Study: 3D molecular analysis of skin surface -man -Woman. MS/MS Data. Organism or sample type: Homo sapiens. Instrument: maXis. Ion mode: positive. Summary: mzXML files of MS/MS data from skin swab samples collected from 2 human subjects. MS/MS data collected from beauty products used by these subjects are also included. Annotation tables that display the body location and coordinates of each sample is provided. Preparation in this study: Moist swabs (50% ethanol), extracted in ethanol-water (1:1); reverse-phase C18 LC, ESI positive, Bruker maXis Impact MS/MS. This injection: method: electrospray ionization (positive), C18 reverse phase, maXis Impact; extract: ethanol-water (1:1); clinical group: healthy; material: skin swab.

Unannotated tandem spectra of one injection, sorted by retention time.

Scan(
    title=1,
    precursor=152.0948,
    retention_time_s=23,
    msms={104.050: 1000, 105.036: 372, 112.890: 404, 113.022: 553, 116.995: 426, 118.970: 458, 119.014: 564, 128.025: 575, 128.983: 340, 132.024: 532, 132.054: 564, 133.032: 489, 144.059: 426, 150.062: 500, 150.087: 383, 150.111: 213}
)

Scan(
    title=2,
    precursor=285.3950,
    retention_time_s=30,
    msms={133.087: 557, 147.004: 543, 147.082: 829, 150.067: 586, 154.064: 186, 154.188: 786, 157.090: 571, 168.062: 286, 168.080: 771, 177.121: 757, 181.162: 814, 183.108: 672, 183.211: 614, 191.108: 443, 192.809: 343, 195.117: 657, 206.139: 886, 208.035: 657, 211.100: 529, 226.111: 571, 228.117: 657, 232.117: 414, 263.019: 657, 265.249: 1000, 267.101: 600, 272.757: 171, 283.127: 672, 283.155: 471, 283.267: 214}
)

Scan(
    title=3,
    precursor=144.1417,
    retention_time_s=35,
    msms={98.114: 784, 102.966: 902, 106.028: 765, 118.072: 961, 127.035: 882, 127.073: 823, 129.117: 1000, 130.049: 961}
)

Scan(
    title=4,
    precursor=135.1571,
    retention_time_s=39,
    msms={108.998: 333, 116.034: 1000}
)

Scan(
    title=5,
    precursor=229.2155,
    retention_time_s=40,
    msms={111.976: 89, 115.963: 84, 116.070: 267, 117.071: 109, 118.085: 399, 118.943: 116, 123.978: 91, 127.108: 121, 142.025: 116, 143.948: 91, 144.959: 100, 145.929: 93, 148.100: 87, 155.112: 112, 157.103: 118, 167.073: 109, 183.111: 1000, 184.005: 128, 184.114: 255, 185.164: 105, 186.923: 87, 186.953: 102, 187.947: 100, 189.070: 144, 189.960: 96, 191.034: 109, 191.133: 87, 193.031: 109, 197.079: 93, 203.929: 112, 209.102: 116, 210.055: 118, 211.109: 109, 212.166: 123, 227.087: 187, 229.213: 109}
)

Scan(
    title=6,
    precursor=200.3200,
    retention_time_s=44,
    msms={97.065: 449, 128.972: 405, 142.980: 472, 143.068: 169, 158.956: 1000, 158.996: 236, 159.017: 506, 180.985: 303, 188.072: 663}
)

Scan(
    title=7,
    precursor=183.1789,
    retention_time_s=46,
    msms={95.083: 284, 105.028: 432, 110.071: 455, 115.981: 409, 118.946: 568, 124.070: 364, 125.096: 420, 134.058: 534, 136.074: 489, 137.060: 182, 139.029: 580, 140.049: 398, 141.957: 489, 142.967: 591, 148.945: 523, 157.974: 545, 159.966: 648, 163.939: 455, 165.057: 432, 167.003: 511, 167.070: 727, 173.045: 580, 174.133: 500, 181.083: 1000}
)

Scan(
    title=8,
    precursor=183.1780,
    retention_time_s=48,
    msms={91.049: 769, 107.071: 615, 139.971: 723, 148.041: 615, 165.054: 1000, 173.077: 323, 181.081: 508}
)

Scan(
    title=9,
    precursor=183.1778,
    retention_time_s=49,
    msms={92.942: 355, 97.971: 282, 104.867: 282, 107.003: 326, 113.965: 326, 119.048: 319, 123.039: 261, 123.081: 377, 125.056: 225, 125.985: 529, 126.015: 377, 126.892: 290, 130.972: 384, 131.971: 167, 133.030: 377, 136.073: 840, 141.957: 1000, 143.086: 297, 145.928: 384, 148.038: 399, 155.066: 384, 159.963: 239, 161.184: 282, 164.036: 290, 164.117: 275, 165.047: 370, 165.090: 275, 167.075: 341, 170.155: 58, 181.071: 529}
)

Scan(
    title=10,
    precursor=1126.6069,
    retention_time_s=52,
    msms={187.935: 286, 188.069: 464, 189.073: 536, 189.156: 286, 205.092: 1000, 220.062: 295, 409.186: 277, 420.759: 143, 435.967: 411, 605.858: 223, 621.107: 54, 642.988: 366, 649.001: 393, 686.941: 312, 696.612: 491, 808.527: 161, 810.135: 402, 818.595: 393, 893.691: 357, 909.998: 205, 922.001: 366, 933.565: 161, 934.788: 107, 952.612: 134, 960.496: 366, 962.686: 241, 964.533: 384, 1006.004: 250, 1056.074: 420}
)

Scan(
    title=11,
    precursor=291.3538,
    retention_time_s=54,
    msms={117.109: 456, 118.953: 344, 129.114: 433, 140.105: 444, 142.119: 444, 149.094: 378, 157.092: 578, 158.808: 344, 160.133: 1000, 161.137: 600, 163.048: 589, 165.051: 433, 165.182: 333, 170.965: 400, 206.982: 411, 214.769: 189, 214.825: 267, 224.145: 167, 229.112: 400, 230.116: 489, 243.176: 556, 245.073: 500, 247.114: 256, 247.142: 355, 253.191: 344, 259.297: 456, 273.189: 256, 273.216: 456, 289.092: 444, 289.279: 367}
)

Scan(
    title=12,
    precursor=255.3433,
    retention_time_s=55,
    msms={99.946: 578, 110.086: 1000, 128.987: 535, 135.110: 423, 137.132: 620, 167.141: 535, 171.173: 352, 188.951: 465, 197.190: 423, 207.108: 451, 227.927: 507, 229.021: 578, 237.221: 423, 240.089: 521, 240.234: 437, 253.121: 535}
)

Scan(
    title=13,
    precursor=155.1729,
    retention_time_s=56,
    msms={112.120: 282, 124.019: 1000, 125.056: 949, 140.997: 590}
)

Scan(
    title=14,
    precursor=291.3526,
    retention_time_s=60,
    msms={98.083: 406, 102.088: 906, 129.059: 641, 142.120: 859, 152.915: 375, 160.041: 625, 160.061: 312, 160.130: 578, 169.084: 516, 203.107: 688, 205.108: 641, 207.014: 562, 225.139: 734, 229.088: 578, 229.115: 500, 229.163: 719, 231.068: 750, 238.990: 312, 241.043: 156, 241.077: 875, 246.145: 547, 249.042: 484, 251.036: 531, 251.134: 641, 253.068: 609, 265.071: 688, 272.003: 688, 273.022: 516, 273.165: 625, 273.212: 750, 274.231: 766, 274.902: 328, 278.341: 406, 289.078: 1000, 289.116: 578, 289.143: 828}
)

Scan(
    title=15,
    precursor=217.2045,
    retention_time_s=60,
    msms={98.954: 1000, 113.068: 788, 116.013: 654, 123.041: 673, 128.985: 634, 132.093: 923, 133.098: 96, 143.129: 981, 157.085: 846, 174.996: 827, 175.987: 519, 192.993: 634, 201.132: 750, 214.997: 807}
)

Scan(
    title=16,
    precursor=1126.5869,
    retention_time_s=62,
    msms={181.989: 43, 188.074: 1000, 199.052: 419, 205.097: 333, 206.094: 470, 368.782: 214, 370.990: 299, 393.209: 222, 409.726: 171, 571.939: 325, 616.079: 145, 734.120: 214, 769.985: 308, 789.991: 171, 803.121: 222, 831.518: 359, 901.949: 179, 905.879: 154, 922.028: 573, 944.003: 222, 959.941: 291, 1019.206: 197}
)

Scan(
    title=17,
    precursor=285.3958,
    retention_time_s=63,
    msms={136.932: 769, 145.102: 788, 186.120: 846, 195.033: 654, 214.116: 539, 219.174: 577, 225.079: 865, 226.113: 558, 265.081: 1000, 267.148: 962, 283.145: 634, 283.269: 539}
)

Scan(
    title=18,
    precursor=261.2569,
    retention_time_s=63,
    msms={130.052: 224, 132.100: 1000, 140.914: 327, 158.976: 176, 172.956: 285, 182.121: 291, 188.200: 30, 198.112: 358, 200.791: 315, 212.106: 212, 213.006: 236, 217.056: 218, 219.095: 200, 227.054: 194, 232.198: 236, 241.148: 61, 244.112: 267, 245.070: 230, 245.092: 248, 251.179: 315}
)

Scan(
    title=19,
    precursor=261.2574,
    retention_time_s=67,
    msms={130.046: 146, 132.101: 1000, 143.107: 163, 146.992: 118, 154.076: 275, 159.095: 174, 165.128: 157, 168.978: 230, 170.113: 264, 177.007: 270, 183.140: 214, 198.109: 472, 199.052: 214, 199.094: 326, 199.114: 219, 203.064: 264, 203.087: 247, 205.091: 202, 206.035: 197, 209.149: 286, 214.009: 225, 216.844: 264, 218.083: 331, 223.047: 281, 224.858: 208, 242.153: 242, 243.130: 343, 244.119: 360, 245.066: 236, 245.126: 56, 246.108: 169, 257.247: 247}
)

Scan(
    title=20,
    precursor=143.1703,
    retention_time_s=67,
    msms={91.058: 440, 99.045: 530, 103.952: 340, 105.067: 130, 108.095: 120, 111.077: 460, 112.025: 430, 114.088: 380, 117.057: 370, 123.966: 480, 125.093: 1000, 131.960: 470, 140.949: 500}
)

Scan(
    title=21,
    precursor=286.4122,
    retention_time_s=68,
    msms={112.057: 426, 155.076: 745, 172.117: 638, 191.178: 809, 230.016: 596, 230.288: 447, 243.229: 532, 257.257: 766, 265.038: 1000, 268.112: 617}
)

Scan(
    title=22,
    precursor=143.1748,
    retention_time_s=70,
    msms={97.963: 382, 105.103: 235, 107.081: 1000, 115.053: 353, 117.059: 461, 125.103: 579, 126.988: 265}
)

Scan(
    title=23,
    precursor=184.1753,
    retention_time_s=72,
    msms={97.970: 632, 125.981: 176, 127.958: 1000, 128.026: 158, 129.965: 842, 141.959: 702, 145.102: 614, 159.970: 755, 161.967: 824, 163.943: 527, 167.105: 544, 167.973: 948}
)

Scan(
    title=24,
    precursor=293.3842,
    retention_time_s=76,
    msms={112.113: 372, 160.131: 429, 160.158: 352, 174.103: 333, 183.102: 505, 204.022: 219, 207.126: 181, 230.966: 257, 245.123: 276, 247.106: 467, 250.968: 190, 251.091: 181, 252.974: 267, 257.051: 314, 261.025: 276, 267.758: 362, 276.267: 352, 277.114: 295, 291.079: 1000, 291.161: 400}
)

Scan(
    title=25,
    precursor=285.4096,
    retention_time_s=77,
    msms={124.895: 714, 131.000: 524, 140.816: 714, 144.103: 619, 151.147: 666, 155.082: 793, 171.086: 1000, 195.073: 666, 213.216: 238, 227.201: 524, 236.913: 571, 237.253: 730, 263.868: 571, 265.143: 587, 265.247: 540, 283.139: 841, 283.176: 730}
)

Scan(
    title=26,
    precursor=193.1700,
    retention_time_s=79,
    msms={100.940: 542, 100.968: 500, 108.029: 330, 125.964: 266, 132.897: 340, 133.955: 511, 138.046: 404, 149.953: 383, 154.978: 542, 156.070: 585, 157.083: 340, 167.979: 1000, 174.079: 415, 174.994: 383, 175.017: 106, 183.130: 500}
)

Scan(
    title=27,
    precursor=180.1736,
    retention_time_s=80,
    msms={97.974: 582, 103.050: 488, 108.944: 686, 109.000: 174, 121.027: 558, 139.965: 570, 140.045: 570, 141.958: 1000, 144.990: 372, 149.158: 244, 159.969: 419, 164.003: 535, 165.065: 465, 167.037: 140}
)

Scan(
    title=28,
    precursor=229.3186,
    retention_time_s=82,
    msms={116.068: 212, 116.085: 250, 116.968: 264, 118.083: 189, 118.098: 160, 131.003: 217, 134.982: 236, 151.929: 208, 156.963: 189, 181.051: 231, 183.112: 1000, 184.115: 255, 186.909: 175, 186.952: 307, 189.990: 179, 190.962: 151, 192.182: 217, 192.999: 255, 202.012: 203, 204.970: 71, 211.104: 321, 212.130: 212, 227.081: 52}
)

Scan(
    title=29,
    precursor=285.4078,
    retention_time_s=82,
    msms={125.133: 1000, 149.127: 981, 183.015: 759, 193.957: 889, 197.051: 796, 209.187: 796, 223.054: 815, 223.090: 648, 243.230: 759, 261.073: 407, 268.259: 444, 283.132: 574, 283.169: 555, 283.259: 722}
)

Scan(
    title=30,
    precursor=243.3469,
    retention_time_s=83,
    msms={111.081: 294, 113.103: 166, 118.965: 203, 124.968: 160, 130.964: 294, 133.987: 258, 135.885: 160, 136.005: 129, 137.133: 251, 142.985: 325, 143.099: 117, 155.071: 331, 157.038: 325, 160.967: 258, 166.960: 86, 170.057: 239, 173.007: 233, 177.037: 190, 180.063: 386, 181.084: 325, 182.961: 178, 183.099: 1000, 187.173: 227, 188.982: 245, 197.073: 282, 203.054: 233, 205.055: 227, 206.196: 288, 209.150: 301, 211.103: 209, 223.200: 264, 225.151: 209, 226.173: 196, 226.949: 221, 227.201: 288, 229.114: 325}
)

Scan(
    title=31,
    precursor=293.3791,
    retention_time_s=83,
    msms={95.094: 139, 107.084: 77, 112.119: 201, 123.042: 167, 134.061: 110, 136.073: 129, 139.032: 211, 149.012: 187, 160.132: 1000, 181.076: 230, 195.064: 258, 201.001: 234, 207.063: 187, 219.178: 163, 235.072: 191, 235.100: 139, 251.100: 239, 291.082: 153}
)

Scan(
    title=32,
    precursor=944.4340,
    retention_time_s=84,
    msms={297.157: 784, 407.152: 941, 542.884: 804, 589.136: 745, 597.973: 569, 604.834: 314, 607.951: 667, 632.965: 628, 655.459: 784, 659.760: 529, 691.730: 784, 745.994: 863, 747.985: 451, 768.912: 1000, 785.086: 628, 798.063: 647, 801.980: 667, 815.903: 588, 824.468: 1000, 868.439: 961, 909.755: 608, 925.034: 725, 942.161: 157}
)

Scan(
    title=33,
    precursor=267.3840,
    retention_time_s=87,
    msms={84.961: 450, 91.055: 487, 116.096: 563, 118.088: 500, 139.051: 450, 139.109: 513, 151.152: 450, 171.146: 238, 175.843: 187, 177.011: 550, 177.183: 500, 183.090: 600, 185.126: 313, 189.004: 462, 201.009: 425, 205.039: 513, 205.083: 550, 209.075: 563, 214.196: 650, 219.019: 362, 229.014: 612, 229.115: 538, 232.957: 362, 236.044: 538, 237.029: 275, 239.046: 500, 245.052: 600, 247.121: 400, 247.221: 437, 251.236: 1000, 253.105: 400, 264.978: 538, 265.082: 550, 265.143: 563, 265.176: 525, 265.218: 513}
)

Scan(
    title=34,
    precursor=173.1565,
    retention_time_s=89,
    msms={106.988: 650, 111.001: 520, 114.093: 1000, 115.076: 571, 127.079: 546, 141.087: 805, 142.975: 546, 143.109: 559, 155.075: 714, 155.110: 636, 155.191: 130, 156.072: 493, 161.000: 299, 171.029: 883}
)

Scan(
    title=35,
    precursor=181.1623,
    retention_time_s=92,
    msms={97.971: 466, 111.965: 477, 120.860: 455, 137.054: 489, 139.965: 284, 141.954: 1000, 142.963: 455, 145.007: 602}
)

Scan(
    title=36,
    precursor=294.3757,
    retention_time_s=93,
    msms={95.044: 256, 118.068: 101, 123.045: 241, 140.040: 201, 142.120: 166, 160.133: 1000, 160.166: 131, 161.139: 266, 165.050: 196, 181.084: 221, 182.101: 95, 183.095: 281, 190.072: 181, 193.094: 221, 205.096: 171, 213.957: 121, 217.054: 221, 248.101: 201, 249.156: 256, 250.036: 161, 250.077: 70, 254.057: 216, 257.098: 221, 257.165: 50, 273.947: 146, 274.801: 121, 277.062: 241, 292.092: 156, 292.779: 201}
)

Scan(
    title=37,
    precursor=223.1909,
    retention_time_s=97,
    msms={91.056: 667, 97.972: 737, 99.088: 649, 119.085: 895, 141.957: 719, 142.952: 684, 142.976: 684, 144.098: 631, 147.992: 649, 150.056: 175, 154.988: 579, 161.969: 737, 182.986: 702, 184.983: 1000, 187.075: 737, 197.085: 895, 205.036: 421, 207.046: 772, 207.102: 807}
)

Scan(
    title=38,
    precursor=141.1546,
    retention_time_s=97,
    msms={97.064: 1000, 98.957: 489, 100.951: 435, 100.965: 630, 104.964: 522, 121.038: 467, 121.969: 609, 125.100: 467, 139.067: 359}
)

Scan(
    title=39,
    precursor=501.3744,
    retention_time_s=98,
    msms={133.854: 83, 137.059: 683, 144.067: 916, 293.202: 516, 305.896: 850, 307.924: 516, 313.026: 516, 323.229: 567, 338.913: 250, 380.270: 1000, 407.194: 766, 413.247: 516, 422.153: 900, 441.947: 633, 445.308: 683, 463.217: 233, 470.013: 750, 481.340: 217}
)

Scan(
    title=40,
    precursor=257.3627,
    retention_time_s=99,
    msms={97.066: 838, 103.075: 530, 109.096: 382, 118.066: 456, 130.848: 412, 149.134: 588, 195.101: 118, 197.077: 618, 220.855: 412, 221.057: 1000, 239.148: 338, 249.983: 691, 255.119: 530}
)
